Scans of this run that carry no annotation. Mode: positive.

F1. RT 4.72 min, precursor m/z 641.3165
78.0501; 33
83.0859; 37
122.0604; 38
126.0912; 78
127.8379; 38
135.1168; 40
162.0919; 186
180.1017; 605
189.0408; 38
193.1346; 49
196.0964; 46
206.0813; 185
223.1077; 999
224.0919; 916
224.1116; 183
257.1283; 172
273.1604; 50
301.1543; 856
303.1339; 155
303.1704; 47
328.1406; 74
329.1495; 212
337.4013; 41
349.0406; 172
350.0442; 58
351.0391; 306
401.1709; 75
429.1653; 421
431.1803; 195
441.5149; 45
459.0312; 39
504.0116; 44
511.9074; 36
516.2337; 975
517.2371; 74

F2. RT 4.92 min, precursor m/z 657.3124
122.0368; 20
180.1017; 39
257.1282; 27
273.1579; 25
301.1538; 999
302.1589; 151
303.1331; 44
311.3170; 25
328.1409; 93
430.1727; 83
532.2289; 215
631.5732; 22

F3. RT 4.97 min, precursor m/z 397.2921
67.0547; 7
81.0698; 6
86.0600; 5
93.0699; 6
95.0493; 5
95.0856; 20
99.0439; 6
104.0705; 12
105.0698; 5
107.0853; 10
109.1009; 6
121.1011; 6
133.1011; 9
134.1202; 5
135.1170; 6
138.8396; 5
138.8856; 5
147.1171; 6
171.0891; 5
197.1337; 6
272.1277; 8
299.7420; 6
397.2913; 999

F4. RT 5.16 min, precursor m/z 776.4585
83.0856; 21
126.0914; 34
180.1019; 999
181.1053; 45
299.1747; 21
303.1696; 44
305.1851; 54
359.1965; 263
360.1995; 24
484.2803; 295
485.2831; 40

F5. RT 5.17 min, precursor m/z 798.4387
93.9793; 21
121.8844; 21
123.0421; 49
134.0963; 44
148.0733; 454
180.1024; 199
202.0837; 999
203.0870; 28
204.0996; 490
216.0993; 360
217.1022; 24
231.0660; 25
281.1611; 93
283.1788; 29
315.1668; 762
327.1673; 187
337.1876; 120
381.1781; 163
460.6985; 25
494.2629; 262
506.2613; 204
522.5744; 25

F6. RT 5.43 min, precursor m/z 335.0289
53.0391; 131
183.0679; 137
184.0757; 396
185.0634; 61
185.0792; 108
206.0181; 52
213.0585; 49
219.0259; 205
220.0331; 210
221.0409; 215
222.0291; 61
229.9992; 72
232.0570; 109
233.0645; 349
234.0690; 101
235.0585; 60
238.0059; 70
238.0471; 147
250.0052; 999
250.0253; 300
251.0081; 222
251.0284; 108
251.0551; 60
252.0621; 142
253.0701; 210
254.0737; 58
262.0052; 185
268.0142; 149
269.0175; 50
270.0302; 373
271.0341; 102
288.0201; 125
290.0363; 255
291.0397; 83
296.0093; 161
316.0158; 67

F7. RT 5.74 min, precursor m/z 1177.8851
135.1170; 27
147.1165; 25
161.1324; 23
175.1478; 24
189.1635; 24
195.1385; 36
215.1790; 51
221.1544; 28
229.1956; 30
243.2106; 24
247.1688; 21
321.2567; 37
339.2686; 113
357.2790; 999
358.2823; 124
375.2905; 52

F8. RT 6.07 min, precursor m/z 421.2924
80.9479; 165
90.9766; 160
158.9638; 93
216.9231; 109
226.9516; 39
357.2399; 38
361.2699; 37
421.2926; 999

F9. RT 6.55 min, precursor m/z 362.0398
80.9479; 40
90.9766; 939
158.9641; 474
217.0295; 234
226.9512; 133
251.0547; 66
286.0234; 999
287.0268; 62
320.2569; 21
362.0400; 207

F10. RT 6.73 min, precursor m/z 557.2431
59.0497; 57
61.9877; 46
80.9481; 318
90.9766; 859
142.8190; 51
158.9640; 206
216.9234; 232
226.9514; 226
266.2066; 57
293.8019; 60
421.2692; 999
422.2728; 185
489.2565; 318
557.2416; 79

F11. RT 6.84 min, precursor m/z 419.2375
90.9766; 126
293.1363; 21
351.2510; 999
352.2532; 101

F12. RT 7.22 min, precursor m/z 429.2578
90.9766; 187
323.2308; 26
361.2714; 999
362.2746; 106

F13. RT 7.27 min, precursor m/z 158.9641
55.9348; 30
57.0704; 36
64.9777; 24
86.0965; 24
90.9767; 999
102.0914; 168
113.9639; 27
117.9597; 35
128.9508; 46
146.9612; 29

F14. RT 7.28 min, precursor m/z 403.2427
54.9580; 24
80.9482; 49
90.9765; 377
151.0753; 57
158.9643; 49
226.9518; 48
314.9767; 30
335.2555; 999
336.2576; 63

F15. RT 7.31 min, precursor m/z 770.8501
90.9766; 448
158.9641; 465
188.1412; 22
216.9234; 39
226.9516; 999
282.7081; 27
294.9390; 30
362.9265; 143
430.9124; 54

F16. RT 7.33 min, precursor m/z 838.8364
90.9767; 544
158.9644; 644
226.9518; 999
241.9293; 34
362.9272; 154
430.9115; 46
433.3337; 34
533.1884; 39
720.5056; 43
815.2039; 36

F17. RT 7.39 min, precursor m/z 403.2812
80.9479; 40
90.9766; 229
129.9875; 52
158.9638; 138
187.1637; 23
237.1243; 27
251.9818; 24
269.1750; 26
276.8847; 27
343.2607; 35
403.2822; 999

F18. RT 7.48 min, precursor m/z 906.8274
79.9405; 33
88.9599; 32
90.9766; 362
140.8251; 34
158.9642; 511
216.9232; 38
226.9516; 999
362.9269; 135
605.9980; 45
709.7699; 44
748.4485; 41

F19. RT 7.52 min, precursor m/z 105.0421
58.0655; 144
60.9580; 47
64.0161; 999
65.8920; 23
81.0142; 37
105.0447; 305

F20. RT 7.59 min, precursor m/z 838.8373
90.9766; 368
158.9641; 440
226.9515; 999
227.9565; 26
242.1455; 27
362.9255; 183
430.9131; 140
561.0777; 26
633.0637; 24
664.8089; 28
673.1411; 27
675.5633; 27

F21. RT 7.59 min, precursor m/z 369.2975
56.0286; 46
68.9403; 51
80.9480; 93
90.9766; 140
97.9471; 52
107.9665; 65
114.0909; 101
124.0867; 79
369.2980; 999

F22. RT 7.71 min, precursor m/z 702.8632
90.9766; 515
158.9641; 594
226.9516; 999
294.9377; 20
362.9271; 158

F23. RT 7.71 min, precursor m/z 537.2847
62.9821; 16
90.9765; 134
128.9529; 27
129.9875; 267
158.9640; 33
197.9741; 59
226.9507; 36
265.9610; 102
422.2421; 22
435.2533; 28
436.2574; 21
437.2670; 97
497.2900; 21
509.2908; 231
537.2825; 999

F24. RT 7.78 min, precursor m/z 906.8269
79.0919; 21
90.9765; 407
91.0139; 22
102.1374; 25
158.9642; 620
226.9514; 999
362.9261; 158
430.9131; 140
440.9472; 29
572.1219; 33

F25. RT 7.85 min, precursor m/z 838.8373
90.9766; 369
158.9641; 481
226.9514; 999
294.9387; 23
362.9269; 185
430.9141; 110

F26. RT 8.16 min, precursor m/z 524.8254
90.9766; 90
119.9215; 49
184.8891; 999
252.8763; 713
256.9296; 46
320.8639; 506
350.8797; 55
355.3858; 41
388.8514; 60

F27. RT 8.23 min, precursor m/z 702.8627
90.9766; 506
158.9640; 633
226.9515; 999
294.9385; 45
362.9253; 104

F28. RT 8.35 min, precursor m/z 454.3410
64.9989; 21
90.9768; 54
172.0495; 95
182.8945; 54
251.2140; 24
305.2818; 53
413.2658; 426
414.2700; 93
454.3416; 999

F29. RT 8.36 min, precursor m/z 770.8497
90.9766; 483
158.9641; 607
226.9515; 999
362.9253; 164
430.9120; 52

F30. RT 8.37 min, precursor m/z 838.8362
90.9766; 379
158.9641; 476
226.9515; 999
294.9370; 28
362.9255; 200
430.9144; 124

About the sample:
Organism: Homo sapiens
Acquired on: Q Exactive
Preparation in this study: Fecal samples (200 mg in 1 ml) extracted and analysed by C18 reversed-phase UHPLC on a Thermo Q Exactive in positive mode.
Method: C18 RP UHPLC positive, Q Exactive
Treatment: stored dry (no buffer)
Material: stool
Data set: Neurogerm Core buffer-stored samples.
Repository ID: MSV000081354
